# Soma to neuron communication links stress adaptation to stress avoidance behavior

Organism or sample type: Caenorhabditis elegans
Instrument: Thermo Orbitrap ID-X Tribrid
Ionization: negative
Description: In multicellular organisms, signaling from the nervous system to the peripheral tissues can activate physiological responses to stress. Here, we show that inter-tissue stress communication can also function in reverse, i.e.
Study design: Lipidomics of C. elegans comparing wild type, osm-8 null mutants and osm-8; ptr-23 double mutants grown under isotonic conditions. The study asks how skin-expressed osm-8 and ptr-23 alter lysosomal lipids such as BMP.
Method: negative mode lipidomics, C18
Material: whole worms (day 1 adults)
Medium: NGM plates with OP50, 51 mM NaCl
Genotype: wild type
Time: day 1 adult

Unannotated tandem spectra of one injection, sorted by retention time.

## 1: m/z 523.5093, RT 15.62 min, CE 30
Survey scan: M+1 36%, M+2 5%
strong (>30%): 523.5100
medium (5-30%): 58.1683
weak (<5%): 59.0141 174.2139

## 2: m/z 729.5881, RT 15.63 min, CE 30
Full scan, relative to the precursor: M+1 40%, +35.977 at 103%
strong (>30%): 267.2328 268.2363 281.2485 282.2521
medium (5-30%): 267.2659 279.2353 280.2378 283.2634 293.2480 294.2534 308.2692 464.3183 478.3287 479.3294
weak (<5%): 100.9091 258.9421 269.2397 685.5859

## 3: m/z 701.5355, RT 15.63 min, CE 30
strong (>30%): 267.2331
medium (5-30%): 253.2169 452.3144
weak (<5%): 434.3091

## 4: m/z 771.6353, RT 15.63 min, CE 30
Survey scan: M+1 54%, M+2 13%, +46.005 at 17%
strong (>30%): 269.2484 281.2488 283.2641 295.2642
medium (5-30%): 168.0430 224.0701 267.2336 270.2539 282.2533 296.2679 297.2817
weak (<5%): 283.3013

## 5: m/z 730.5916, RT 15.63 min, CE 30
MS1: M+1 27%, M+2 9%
strong (>30%): 267.2322 268.2379 281.2482
medium (5-30%): 269.2455 282.2537 283.2623 391.9839 574.0359

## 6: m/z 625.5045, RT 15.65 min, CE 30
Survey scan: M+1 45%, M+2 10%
strong (>30%): 72.5109 205.1544 206.3877 367.6510

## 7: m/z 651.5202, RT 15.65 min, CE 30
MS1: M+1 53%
strong (>30%): 139.6566 144.2465 187.9871 314.3698 337.9557

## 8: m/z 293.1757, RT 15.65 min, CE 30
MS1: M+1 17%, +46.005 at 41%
strong (>30%): 193.1606 249.1863 293.1777
medium (5-30%): 54.0396 108.0985 248.7602 261.8280

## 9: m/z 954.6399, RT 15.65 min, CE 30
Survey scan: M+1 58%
strong (>30%): 141.0168
medium (5-30%): 127.5762 207.1174 295.2636
weak (<5%): 170.7121 227.6892

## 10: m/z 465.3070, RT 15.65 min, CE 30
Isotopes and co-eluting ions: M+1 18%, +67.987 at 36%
strong (>30%): 59.0139 405.2888
medium (5-30%): 50.6965 116.5921 135.4219 219.6364

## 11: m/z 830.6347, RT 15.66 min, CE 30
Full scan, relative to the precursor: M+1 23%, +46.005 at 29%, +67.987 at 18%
strong (>30%): 757.6259
medium (5-30%): 160.9254 168.0438 244.2706 267.2319 281.2486 305.2490 332.2790 438.5055 745.5911 770.6100

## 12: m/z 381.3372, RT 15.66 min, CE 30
strong (>30%): 381.3342
medium (5-30%): 53.2285 65.5910 81.6416 181.3142 217.0042 300.1202

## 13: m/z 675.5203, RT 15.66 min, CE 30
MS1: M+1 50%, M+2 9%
strong (>30%): 78.6839 83.1667 215.9623 374.7210 404.2719

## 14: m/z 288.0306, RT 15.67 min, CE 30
strong (>30%): 59.0138
medium (5-30%): 185.9625 203.9728 227.9733
weak (<5%): 228.9805

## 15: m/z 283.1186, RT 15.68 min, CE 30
strong (>30%): 283.2643
weak (<5%): 282.2511 283.1965

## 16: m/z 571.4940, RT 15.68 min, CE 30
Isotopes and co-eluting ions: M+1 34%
strong (>30%): 68.0393 85.7311 99.4440 111.2662 373.7759 447.7079

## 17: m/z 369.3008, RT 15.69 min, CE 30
strong (>30%): 59.0140 369.2967
medium (5-30%): 61.6198 79.3201 117.4481 163.7259 227.4629

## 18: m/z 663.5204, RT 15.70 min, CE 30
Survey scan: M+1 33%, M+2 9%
strong (>30%): 87.0091 104.9045 118.1450 119.1203 266.7855 315.2498 604.6268

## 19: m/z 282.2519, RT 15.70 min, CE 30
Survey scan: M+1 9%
strong (>30%): 282.2523
medium (5-30%): 99.0466 129.0177 190.7855 276.2422

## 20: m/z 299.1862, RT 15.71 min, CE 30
strong (>30%): 59.0140 87.0093 192.1258 217.0043 299.1890

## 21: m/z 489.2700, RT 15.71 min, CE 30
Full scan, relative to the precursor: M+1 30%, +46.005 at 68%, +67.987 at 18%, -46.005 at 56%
strong (>30%): 59.0139 69.0529 100.9833 222.8403 489.2768

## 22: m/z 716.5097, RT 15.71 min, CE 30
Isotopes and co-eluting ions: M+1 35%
strong (>30%): 241.2176 267.2331 268.2368 269.2473
medium (5-30%): 140.0120 172.9585 193.0761 242.2205 281.2512 313.0164 373.7628

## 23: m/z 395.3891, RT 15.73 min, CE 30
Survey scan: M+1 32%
strong (>30%): 395.3896

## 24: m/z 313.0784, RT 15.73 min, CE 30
strong (>30%): 59.0140 91.0218
medium (5-30%): 66.6267 82.3165

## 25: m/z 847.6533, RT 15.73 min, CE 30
strong (>30%): 168.0430 773.6133
medium (5-30%): 267.2335 268.2349 269.2497 270.2521 281.2509 283.2646 295.2657 296.2669 297.2807 298.2820 774.6247
weak (<5%): 98.9403 157.1605 282.2550 284.2683 335.7045

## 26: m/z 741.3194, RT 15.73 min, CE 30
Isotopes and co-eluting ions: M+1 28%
strong (>30%): 277.2176 279.2331 281.2479
medium (5-30%): 145.0521 278.2216 282.2516 295.2680 303.2319 346.1886 478.9452 480.3465

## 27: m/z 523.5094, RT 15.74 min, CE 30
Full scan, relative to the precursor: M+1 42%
strong (>30%): 61.9882 243.0396 523.5084
medium (5-30%): 217.8686

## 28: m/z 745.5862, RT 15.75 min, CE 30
strong (>30%): 140.0118 269.2487 270.2519 281.2488 282.2521 283.2642 284.2680 295.2643 296.2677 309.2801 745.5778
medium (5-30%): 78.9589 168.0433 196.0382 255.2334 256.2364 267.2339 310.2832

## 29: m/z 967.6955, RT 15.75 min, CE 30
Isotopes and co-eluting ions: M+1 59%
strong (>30%): 967.6956
weak (<5%): 118.8384 154.0276 165.0795 200.7729 298.0703 316.0822 489.7088 581.0482

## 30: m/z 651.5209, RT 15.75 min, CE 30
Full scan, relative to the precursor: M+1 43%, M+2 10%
strong (>30%): 217.2571 217.9372 248.8851

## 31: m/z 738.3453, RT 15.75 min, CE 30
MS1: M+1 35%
strong (>30%): 107.0218 392.9988 602.0793

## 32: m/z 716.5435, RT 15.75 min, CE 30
strong (>30%): 241.2172 269.2481
medium (5-30%): 121.0294 144.9419 267.2340 268.2365 281.2499 464.3222 471.1972 594.5501

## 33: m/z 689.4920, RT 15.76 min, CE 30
strong (>30%): 241.2175
medium (5-30%): 448.3185 466.3316
weak (<5%): 242.2210 596.4352

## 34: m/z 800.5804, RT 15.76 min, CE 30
strong (>30%): 295.2646
medium (5-30%): 121.0297 255.2357 296.2688 800.5909

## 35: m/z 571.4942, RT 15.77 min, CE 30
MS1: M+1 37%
strong (>30%): 277.2498

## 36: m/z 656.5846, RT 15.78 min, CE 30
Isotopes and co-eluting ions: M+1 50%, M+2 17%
strong (>30%): 597.5629
medium (5-30%): 253.2171 254.2195 311.3000 312.3001 354.3368 355.3412 366.3383 367.3398 561.5430 589.1500 596.5555 598.5630
weak (<5%): 83.0023 165.2039 390.9622

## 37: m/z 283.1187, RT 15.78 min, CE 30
strong (>30%): 59.0137

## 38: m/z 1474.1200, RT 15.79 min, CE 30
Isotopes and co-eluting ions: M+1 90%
strong (>30%): 279.2330 281.2486 283.2645 295.2645 744.5557
medium (5-30%): 269.2485 282.2543 466.3274 728.5610 745.5599
weak (<5%): 280.2392 480.3102 729.5605

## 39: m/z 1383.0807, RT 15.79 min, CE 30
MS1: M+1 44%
strong (>30%): 213.9381 279.2344 618.8826

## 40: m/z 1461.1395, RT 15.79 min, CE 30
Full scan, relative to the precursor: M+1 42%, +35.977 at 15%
strong (>30%): 279.2332 280.2362 281.2469
medium (5-30%): 265.2031 279.2697 282.2495 283.2643 295.2627 331.9804 458.6902 595.1147 607.2181 728.5525 729.5667 730.5673 744.5508 1008.9276 1197.3170

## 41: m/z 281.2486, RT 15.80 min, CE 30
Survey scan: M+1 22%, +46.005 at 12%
strong (>30%): 281.2486
weak (<5%): 281.1405 281.1822 281.3110 281.3303

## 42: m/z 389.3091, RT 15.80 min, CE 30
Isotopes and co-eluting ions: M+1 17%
strong (>30%): 59.0138
medium (5-30%): 329.1611
weak (<5%): 66.6049 84.4086 111.2408 113.0607 193.7033

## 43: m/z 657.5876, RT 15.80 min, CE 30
strong (>30%): 597.5637
medium (5-30%): 253.2180 311.2971 352.0959 354.3365 355.3423 366.3375 367.3427 596.5577 598.5665 607.3983
weak (<5%): 201.0877 294.3349 346.2111

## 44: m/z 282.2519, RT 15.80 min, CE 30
strong (>30%): 282.2523
medium (5-30%): 51.2416 56.2802 63.3327 73.8002 133.3059 224.0514

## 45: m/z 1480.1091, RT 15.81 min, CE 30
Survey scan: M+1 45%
strong (>30%): 279.2328 728.5621
medium (5-30%): 494.2932 620.2400 942.2260 1054.4012

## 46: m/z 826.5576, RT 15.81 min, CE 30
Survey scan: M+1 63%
strong (>30%): 281.2487 283.2643
medium (5-30%): 269.2496 295.2651 480.3105 744.5558
weak (<5%): 279.2350 281.2086 282.2529 745.5534

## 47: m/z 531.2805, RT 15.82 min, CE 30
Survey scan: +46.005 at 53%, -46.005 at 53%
strong (>30%): 59.0139 87.0084 100.8582

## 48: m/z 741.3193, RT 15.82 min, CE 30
strong (>30%): 281.2486
medium (5-30%): 282.2520 295.2638 476.3147
weak (<5%): 145.0508 458.3037

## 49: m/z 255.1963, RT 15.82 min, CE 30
strong (>30%): 255.1971
medium (5-30%): 167.0721

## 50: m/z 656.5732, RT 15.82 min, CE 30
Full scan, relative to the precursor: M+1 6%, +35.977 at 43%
strong (>30%): 596.5562
medium (5-30%): 253.2177 354.3383 366.3372 594.5425 595.5530 597.5611
weak (<5%): 311.2955 368.3547 548.5308 564.5344 578.5442

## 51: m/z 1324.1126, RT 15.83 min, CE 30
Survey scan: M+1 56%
strong (>30%): 279.2328 728.5577
medium (5-30%): 279.2685 280.2369 729.5551
weak (<5%): 229.8058 299.9521 466.3363 588.5505

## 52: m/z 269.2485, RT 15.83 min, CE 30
strong (>30%): 269.2497
medium (5-30%): 73.0291

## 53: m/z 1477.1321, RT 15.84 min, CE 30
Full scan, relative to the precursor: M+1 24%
strong (>30%): 279.2337 280.2357 281.2480 282.2556 283.2626 745.5534
medium (5-30%): 284.2663 298.1198 715.2396 746.5624 878.0175 1024.6018 1180.0823

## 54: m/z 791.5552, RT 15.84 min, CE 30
strong (>30%): 279.2351 281.2474 282.2543 433.2105

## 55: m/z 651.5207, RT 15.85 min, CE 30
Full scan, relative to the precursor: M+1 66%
strong (>30%): 74.6011 86.1020 128.1937 162.4975 168.3691 203.6106 246.4309 443.4210 498.6795

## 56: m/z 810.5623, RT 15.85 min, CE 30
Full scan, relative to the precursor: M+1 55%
strong (>30%): 279.2329
medium (5-30%): 215.0922 280.2363 466.3315 728.5632
weak (<5%): 730.8585

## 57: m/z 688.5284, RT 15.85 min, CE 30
strong (>30%): 241.2174 255.2323
medium (5-30%): 227.2004 241.2458 242.2201 375.9016 464.3167 651.2148 688.5280
weak (<5%): 101.9060

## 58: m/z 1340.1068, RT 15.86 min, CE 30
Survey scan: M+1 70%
strong (>30%): 281.2486 744.5564
medium (5-30%): 269.2502 281.2852 282.2542 283.2657 295.2650 745.5849
weak (<5%): 154.0294 228.2718

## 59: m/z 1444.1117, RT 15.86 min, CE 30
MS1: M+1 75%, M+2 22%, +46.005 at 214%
strong (>30%): 279.2330 281.2487 714.5391
medium (5-30%): 267.2339 281.2855 305.2493 446.3050 450.3004 678.7189 715.5545 728.5623 752.5585 972.5852

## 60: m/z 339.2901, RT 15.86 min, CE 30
strong (>30%): 339.2909
medium (5-30%): 169.1040

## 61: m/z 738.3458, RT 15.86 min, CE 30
strong (>30%): 143.0352 205.8392 277.8533 570.3372 682.9341

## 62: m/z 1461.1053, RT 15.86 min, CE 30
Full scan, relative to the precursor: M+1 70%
strong (>30%): 281.2487 282.2514
medium (5-30%): 267.2354 281.2097 283.2626 284.2687 714.5446 715.5490 716.5618 744.5609 745.5634 746.5644
weak (<5%): 206.1145 295.2650 1161.3962

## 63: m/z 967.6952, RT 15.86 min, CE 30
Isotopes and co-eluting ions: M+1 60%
strong (>30%): 967.6958
medium (5-30%): 371.1786

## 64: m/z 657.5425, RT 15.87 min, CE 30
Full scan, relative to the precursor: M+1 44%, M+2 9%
strong (>30%): 597.5579
medium (5-30%): 119.7313 195.9812 332.0367

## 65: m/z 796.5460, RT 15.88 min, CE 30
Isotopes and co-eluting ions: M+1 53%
strong (>30%): 281.2488
medium (5-30%): 267.2328 282.2525 450.2971 714.5453 715.5554

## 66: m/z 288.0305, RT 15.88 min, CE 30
strong (>30%): 59.0138
medium (5-30%): 203.9722 227.9738
weak (<5%): 185.9631

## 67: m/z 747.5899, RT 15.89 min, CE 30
strong (>30%): 281.2482 282.2523 283.2571 284.2656
medium (5-30%): 140.0121 285.2719 286.2742 296.2654 306.9036 635.6249

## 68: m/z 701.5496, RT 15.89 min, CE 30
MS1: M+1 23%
strong (>30%): 75.1336 241.2178 244.4444 253.2193

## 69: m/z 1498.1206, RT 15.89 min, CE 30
strong (>30%): 281.2489 305.2487
medium (5-30%): 282.2516 283.2648 284.2685 295.2665 306.2517 464.3194 744.5609 745.5612 752.5679 753.5681
weak (<5%): 1284.0104

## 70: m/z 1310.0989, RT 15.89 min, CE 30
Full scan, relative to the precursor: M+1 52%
strong (>30%): 267.2353 281.2480 714.5500
medium (5-30%): 207.8954 276.9972 302.8452

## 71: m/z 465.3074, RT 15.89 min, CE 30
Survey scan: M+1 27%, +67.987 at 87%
strong (>30%): 59.0138 405.2882
medium (5-30%): 82.5673

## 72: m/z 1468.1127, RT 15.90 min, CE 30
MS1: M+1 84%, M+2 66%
strong (>30%): 281.2492 305.2477 306.2514
medium (5-30%): 267.2341 696.9787 752.5598 753.5702 861.3341 1042.0564

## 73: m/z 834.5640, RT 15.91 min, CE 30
strong (>30%): 269.2488 283.2644 305.2488 759.6296 760.6289
medium (5-30%): 168.0430 169.0461 752.5601 757.6250 758.6277
weak (<5%): 170.0477 241.2176 284.2682 297.2826 311.2973 464.3163 494.3275 761.6082

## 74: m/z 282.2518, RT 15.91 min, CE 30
strong (>30%): 282.2527
medium (5-30%): 77.1827 78.4604 81.4044 190.4748 238.0227
